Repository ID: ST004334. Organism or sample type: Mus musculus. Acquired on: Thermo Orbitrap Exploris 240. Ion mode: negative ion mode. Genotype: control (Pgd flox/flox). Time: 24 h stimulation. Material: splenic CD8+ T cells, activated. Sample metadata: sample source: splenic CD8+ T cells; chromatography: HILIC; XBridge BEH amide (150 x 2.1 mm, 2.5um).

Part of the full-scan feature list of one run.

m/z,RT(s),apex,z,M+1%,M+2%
289.087,152,3.8e5,1,17,-
115.040,152,3.5e5,-,-,-
281.176,152,1.7e5,-,-,-
236.075,152,1.5e5,-,-,-
161.100,152,1.0e5,-,-,-
460.185,152,6.2e4,-,-,-
222.103,152,5.8e4,-,-,-
478.032,152,3.7e4,-,-,-
143.912,153,1.3e5,-,-,-
141.914,153,1.1e5,-,-,-
324.432,153,9.0e4,3,53,-
378.052,153,8.3e4,-,-,-
311.223,153,7.9e4,-,-,-
433.011,153,5.1e4,-,-,-
413.196,154,4.4e5,1,26,-
260.780,154,2.3e5,-,-,-
353.180,154,1.9e5,-,-,-
235.841,154,1.7e5,-,-,-
165.894,154,9.6e4,-,-,-
163.896,154,9.4e4,-,-,-
255.226,154,7.9e4,-,-,-
365.116,154,7.7e4,-,-,-
226.145,154,7.6e4,-,-,-
356.155,154,7.4e4,-,-,-
487.150,154,7.3e4,-,-,-
514.018,154,6.5e4,-,-,-
294.161,154,5.9e4,-,-,-
257.212,154,5.0e4,-,-,-
404.625,154,4.2e4,-,-,-
298.275,154,3.9e4,-,-,-
97.029,154,3.6e4,-,-,-
158.061,155,5.1e5,1,8,-
258.782,155,4.1e5,-,-,-
147.947,155,3.3e5,-,-,-
145.051,155,2.6e5,-,-,-
207.865,155,2.1e5,-,-,-
256.784,155,2.0e5,-,-,-
219.103,155,1.4e5,-,-,-
237.839,155,1.3e5,-,-,-
149.945,155,1.3e5,-,-,-
103.957,155,1.2e5,-,-,-
128.072,155,1.1e5,-,-,-
236.879,155,1.0e5,-,-,-
238.878,155,1.0e5,-,-,-
347.713,155,8.4e4,-,-,-
185.082,155,6.9e4,-,-,-
292.802,155,6.7e4,-,-,-
349.712,155,6.4e4,-,-,-
214.833,155,5.8e4,-,-,-
212.835,155,5.5e4,-,-,-
278.176,155,5.5e4,-,-,-
227.165,155,4.5e4,-,-,-
270.244,155,4.3e4,-,-,-
427.321,155,4.3e4,-,-,-
351.216,155,4.2e4,-,-,-
105.955,155,4.0e4,-,-,-
221.862,155,3.8e4,-,-,-
296.798,155,3.5e4,-,-,-
171.848,156,6.3e5,-,-,-
418.138,156,4.1e5,1,12,9
454.051,156,3.6e5,1,21,14
221.118,156,2.8e5,-,-,-
155.071,156,1.6e5,-,-,-
202.091,156,1.5e5,-,-,-
445.186,156,1.2e5,-,-,-
407.632,156,1.1e5,2,51,-
223.097,156,7.7e4,-,-,-
195.103,156,7.4e4,-,-,-
311.698,156,6.4e4,-,-,-
402.627,156,6.1e4,-,-,-
400.629,156,5.2e4,-,-,-
162.056,156,4.0e4,-,-,-
219.864,156,3.9e4,-,-,-
345.715,156,3.7e4,-,-,-
267.160,157,3.5e5,1,13,-
445.199,157,1.4e5,-,-,-
448.173,157,1.0e5,-,-,-
132.929,157,9.8e4,-,-,-
294.800,157,7.6e4,-,-,-
385.177,158,9.1e4,-,-,-
313.696,158,6.4e4,-,-,-
301.006,158,5.1e4,-,-,-
278.001,158,3.9e4,-,-,-
143.108,159,6.3e5,1,6,-
311.135,159,1.5e5,-,-,-
150.009,159,1.2e5,-,-,-
226.062,159,8.0e4,-,-,-
151.006,159,6.8e4,-,-,-
243.196,159,6.8e4,-,-,-
213.150,159,6.4e4,-,-,-
252.114,159,6.0e4,-,-,-
267.822,160,3.2e5,-,-,-
178.844,160,2.8e5,-,-,-
224.763,160,2.5e5,-,-,-
148.084,160,2.4e5,1,10,-
284.753,160,2.3e5,-,-,-
265.824,160,2.1e5,-,-,-
286.751,160,1.8e5,-,-,-
248.894,160,1.7e5,-,-,-
269.820,160,8.4e4,-,-,-
282.755,160,7.8e4,2,53,-
205.834,160,7.7e4,-,-,-
250.892,160,7.3e4,-,-,-
313.239,160,5.7e4,-,-,-
203.836,160,4.9e4,-,-,-
181.051,160,3.8e4,-,-,-
288.749,160,3.6e4,-,-,-
303.681,161,6.9e5,-,-,-
301.683,161,5.5e5,-,-,-
222.765,161,3.8e5,-,-,-
305.679,161,3.4e5,-,-,-
285.752,161,1.6e5,-,-,-
287.750,161,1.5e5,-,-,-
220.767,161,1.4e5,-,-,-
299.685,161,1.3e5,-,-,-
254.882,161,1.2e5,-,-,-
144.046,161,1.2e5,-,-,-
235.954,161,1.2e5,-,-,-
289.102,161,1.1e5,-,-,-
252.884,161,1.0e5,-,-,-
315.254,161,6.6e4,-,-,-
283.754,161,6.5e4,-,-,-
307.677,161,4.9e4,-,-,-
226.761,161,4.7e4,-,-,-
418.068,161,4.0e4,-,-,-
358.991,161,4.0e4,-,-,-
313.931,161,3.9e4,-,-,-
225.113,161,3.8e4,-,-,-
232.925,161,3.5e4,-,-,-
194.906,162,3.9e5,-,-,-
135.045,162,3.0e5,-,-,-
208.105,162,2.0e5,-,-,-
241.039,162,1.5e5,-,-,-
272.883,162,1.3e5,-,-,-
429.191,162,1.1e5,1,37,-
289.748,162,8.5e4,-,-,-
304.681,162,7.6e4,-,-,-
117.929,162,6.9e4,-,-,-
377.232,162,6.6e4,-,-,-
403.324,162,6.1e4,-,-,-
336.899,162,5.6e4,-,-,-
154.947,162,5.4e4,-,-,-
195.906,162,5.2e4,-,-,-
419.352,162,5.1e4,-,-,-
453.168,162,5.1e4,-,-,-
439.999,162,5.0e4,-,-,-
145.069,162,4.9e4,-,-,-
393.146,162,4.8e4,-,-,-
489.213,162,4.7e4,-,-,-
217.042,162,4.5e4,-,-,-
377.002,162,4.3e4,-,-,-
323.107,162,4.1e4,-,-,-
216.854,162,3.9e4,-,-,-
236.953,162,3.5e4,-,-,-
137.025,162,3.5e4,-,-,-
201.906,162,3.5e4,-,-,-
76.970,163,5.1e5,-,-,-
180.842,163,3.0e5,-,-,-
188.075,163,1.6e5,-,-,-
249.023,163,1.2e5,-,-,-
96.977,163,1.0e5,-,-,-
306.679,163,6.0e4,-,-,-
349.103,163,5.7e4,-,-,-
302.683,163,5.6e4,-,-,-
530.091,163,3.6e4,-,-,-
370.124,163,3.6e4,-,-,-
389.035,164,5.9e5,-,-,-
299.027,164,5.2e5,-,-,-
641.212,164,3.5e5,1,32,-
380.031,164,2.8e5,1,17,14
95.980,164,1.7e5,-,-,-
147.088,164,1.1e5,-,-,-
181.087,164,1.0e5,-,-,-
432.311,164,8.8e4,-,-,-
300.026,164,8.4e4,-,-,-
407.036,164,8.2e4,-,-,-
392.088,164,7.9e4,-,-,-
329.650,164,6.6e4,-,-,-
301.024,164,5.6e4,-,-,-
481.077,164,3.8e4,-,-,-
129.092,165,2.6e5,-,-,-
321.100,165,1.5e5,2,36,-
563.234,165,8.0e4,1,35,-
283.093,165,6.6e4,2,33,-
433.332,165,4.4e4,-,-,-
76.779,165,4.1e4,-,-,-
88.040,166,1.9e5,-,-,-
445.186,166,8.0e4,1,26,-
333.593,167,7.0e5,-,-,-
387.037,167,6.3e5,1,14,-
667.191,167,5.0e5,1,35,-
329.094,167,1.4e5,-,-,-
334.090,167,1.1e5,2,39,-
474.134,167,9.8e4,-,-,-
296.082,167,5.6e4,-,-,-
255.226,167,5.5e4,-,-,-
201.067,167,5.2e4,-,-,-
456.030,167,4.2e4,-,-,-
417.154,167,3.5e4,-,-,-
293.645,168,7.3e5,2,27,-
229.135,168,6.5e5,1,12,-
234.358,168,4.8e5,3,44,-
746.514,168,3.8e5,1,53,-
722.514,168,3.6e5,1,46,-
748.530,168,2.7e5,-,-,-
267.091,168,2.0e5,-,-,-
233.093,168,1.9e5,-,-,-
615.232,168,1.3e5,1,38,-
200.075,168,1.3e5,-,-,-
204.067,168,1.3e5,-,-,-
351.032,168,1.2e5,-,-,-
772.530,168,1.1e5,-,-,-
94.979,168,3.5e4,-,-,-
255.114,169,1.9e5,-,-,-
324.432,169,1.8e5,3,62,-
174.056,169,1.4e5,-,-,-
353.232,169,1.4e5,-,-,-
171.103,169,8.8e4,-,-,-
185.118,169,4.4e4,-,-,-
262.579,170,7.5e5,-,-,-
85.029,170,5.0e5,-,-,-
289.120,170,4.8e5,-,-,-
86.025,170,3.4e5,-,-,-
279.081,170,3.3e5,-,-,-
225.008,170,3.2e5,-,-,-
487.151,170,3.1e5,2,54,-
762.509,170,2.1e5,-,-,-
485.282,170,1.8e5,1,30,-
342.095,170,1.6e5,-,-,-
500.140,170,1.3e5,2,80,-
178.051,170,1.2e5,-,-,-
242.176,170,1.2e5,-,-,-
312.291,170,1.1e5,-,-,-
84.009,170,1.1e5,-,-,-
329.234,170,8.9e4,-,-,-
269.140,170,8.1e4,-,-,-
469.143,170,8.0e4,-,-,-
404.164,170,7.8e4,-,-,-
238.109,170,7.4e4,-,-,-
450.460,170,7.4e4,3,74,-
311.223,170,7.4e4,-,-,-
508.122,170,7.1e4,-,-,-
302.985,170,7.0e4,-,-,-
373.044,170,6.9e4,-,-,-
284.260,170,6.8e4,-,-,-
98.025,170,6.5e4,-,-,-
285.207,170,6.4e4,-,-,-
293.161,170,6.3e4,-,-,-
91.055,170,6.2e4,-,-,-
337.133,170,5.9e4,-,-,-
277.145,170,5.2e4,-,-,-
296.296,170,4.9e4,-,-,-
736.494,170,4.5e4,1,65,-
171.066,170,4.0e4,-,-,-
159.066,170,3.9e4,-,-,-
187.098,170,3.8e4,-,-,-
582.342,171,5.9e5,1,28,-
480.309,171,3.5e5,1,26,-
452.278,171,3.2e5,-,-,-
554.347,171,2.8e5,1,26,-
509.146,171,2.6e5,2,58,-
478.293,171,2.1e5,-,-,-
738.510,171,2.0e5,1,47,-
436.283,171,1.7e5,-,-,-
409.235,171,1.5e5,1,30,-
448.306,171,1.5e5,1,32,-
435.251,171,1.5e5,-,-,-
179.091,171,1.4e5,-,-,-
375.180,171,1.4e5,-,-,-
437.266,171,1.3e5,-,-,-
604.327,171,9.6e4,-,-,-
167.020,171,8.7e4,-,-,-
596.678,171,8.0e4,2,81,-
540.331,171,7.3e4,-,-,-
464.314,171,7.2e4,-,-,-
883.535,171,7.1e4,1,57,-
860.265,171,6.4e4,-,-,-
500.278,171,6.3e4,-,-,-
632.359,171,6.0e4,-,-,-
654.303,171,5.9e4,1,32,-
457.235,171,5.8e4,-,-,-
676.196,171,5.6e4,2,64,-
580.326,171,5.4e4,-,-,-
547.283,171,5.1e4,-,-,-
610.373,171,4.9e4,-,-,-
630.343,171,4.8e4,-,-,-
857.519,171,4.1e4,-,-,-
554.311,171,3.8e4,-,-,-
842.556,172,5.5e5,1,47,-
792.540,172,3.9e5,1,42,-
77.013,172,3.1e5,-,-,-
868.572,172,3.1e5,1,56,-
818.556,172,3.0e5,1,52,-
582.378,172,2.2e5,1,27,-
570.342,172,2.2e5,1,29,-
866.556,172,2.0e5,1,53,-
766.524,172,1.4e5,-,-,-
598.373,172,1.2e5,1,36,-
840.541,172,9.9e4,-,-,-
580.362,172,8.5e4,-,-,-
892.572,172,8.5e4,1,60,-
894.587,172,8.4e4,1,57,-
840.577,172,7.8e4,1,56,-
816.541,172,7.3e4,1,62,-
599.321,172,7.1e4,-,-,-
568.363,172,6.3e4,-,-,-
790.524,172,6.1e4,-,-,-
596.358,172,6.1e4,-,-,-
856.572,172,5.9e4,1,64,-
133.087,172,4.7e4,-,-,-
814.524,172,4.4e4,-,-,-
844.572,173,2.3e5,-,-,-
870.588,173,2.1e5,-,-,-
202.079,173,1.8e5,-,-,-
166.984,173,8.6e4,-,-,-
885.551,173,5.1e4,-,-,-
864.576,173,4.1e4,-,-,-
93.034,173,4.1e4,-,-,-
194.869,173,4.0e4,-,-,-
816.577,174,5.2e4,-,-,-
740.524,174,4.5e4,-,-,-
866.591,174,4.3e4,1,76,-
780.540,174,3.5e4,-,-,-
766.541,175,2.0e5,-,-,-
214.833,175,1.4e5,-,-,-
212.835,175,1.4e5,-,-,-
216.830,175,4.9e4,-,-,-
257.734,175,4.4e4,-,-,-
259.731,175,4.3e4,-,-,-
75.012,176,8.5e4,-,-,-
842.591,177,3.9e4,-,-,-
167.837,178,2.4e5,-,-,-
845.575,178,1.1e5,-,-,-
125.899,178,1.1e5,-,-,-
871.591,179,1.1e5,-,-,-
896.603,179,4.9e4,-,-,-
88.040,179,4.6e4,-,-,-
307.123,179,4.5e4,-,-,-
155.874,179,3.9e4,-,-,-
132.868,180,3.3e5,-,-,-
223.798,180,1.0e5,1,25,-
136.863,180,6.7e4,-,-,-
790.562,180,4.9e4,1,52,-
192.067,181,5.6e5,-,-,-
125.900,181,2.6e5,-,-,-
85.029,181,1.1e5,-,-,-
127.897,181,1.1e5,-,-,-
262.579,181,9.7e4,2,16,-
806.556,181,7.1e4,-,-,-
307.124,181,5.0e4,-,-,-
171.832,182,5.5e5,-,-,-
108.996,182,2.2e5,-,-,-
558.333,182,6.1e4,-,-,-
767.526,182,5.5e4,1,67,-
834.587,182,4.0e4,-,-,-
227.691,183,1.5e5,-,-,-
75.011,183,1.1e5,-,-,-
221.801,183,8.1e4,-,-,-
342.597,183,8.0e4,-,-,-
530.302,183,4.7e4,-,-,-
353.042,183,3.7e4,-,-,-
828.577,183,3.5e4,-,-,-
134.895,184,5.3e5,-,-,-
91.022,184,3.7e5,-,-,-
448.306,184,1.2e5,-,-,-
98.967,185,4.2e5,-,-,-
173.829,185,1.7e5,-,-,-
136.863,185,1.3e5,-,-,-
342.095,187,2.3e5,-,-,-
194.856,187,7.1e4,-,-,-
132.868,188,5.2e5,-,-,-
685.201,188,2.1e5,1,36,-
71.012,188,6.1e4,-,-,-
225.796,188,5.5e4,-,-,-
213.784,189,5.3e5,-,-,-
454.317,189,5.2e4,-,-,-
196.853,189,5.1e4,-,-,-
134.865,190,2.9e5,-,-,-
215.781,191,3.5e5,-,-,-
211.786,191,2.7e5,-,-,-
217.779,191,9.4e4,-,-,-
119.035,191,4.3e4,-,-,-
261.729,191,4.0e4,-,-,-
80.917,192,7.2e5,-,-,-
146.966,192,1.7e5,-,-,-
641.091,192,4.1e4,-,-,-
868.607,192,3.9e4,-,-,-
820.572,193,4.1e5,1,49,18
115.077,193,2.4e5,-,-,-
100.986,193,1.5e5,-,-,-
257.734,193,1.3e5,-,-,-
818.592,193,6.4e4,1,62,-
255.736,193,4.3e4,-,-,-
794.553,194,1.0e5,1,43,-
227.693,194,9.7e4,-,-,-
872.598,194,5.3e4,1,45,-
846.588,195,1.4e5,1,48,25
279.081,196,2.2e5,-,-,-
763.561,196,7.8e4,1,46,-
119.947,196,7.0e4,-,-,-
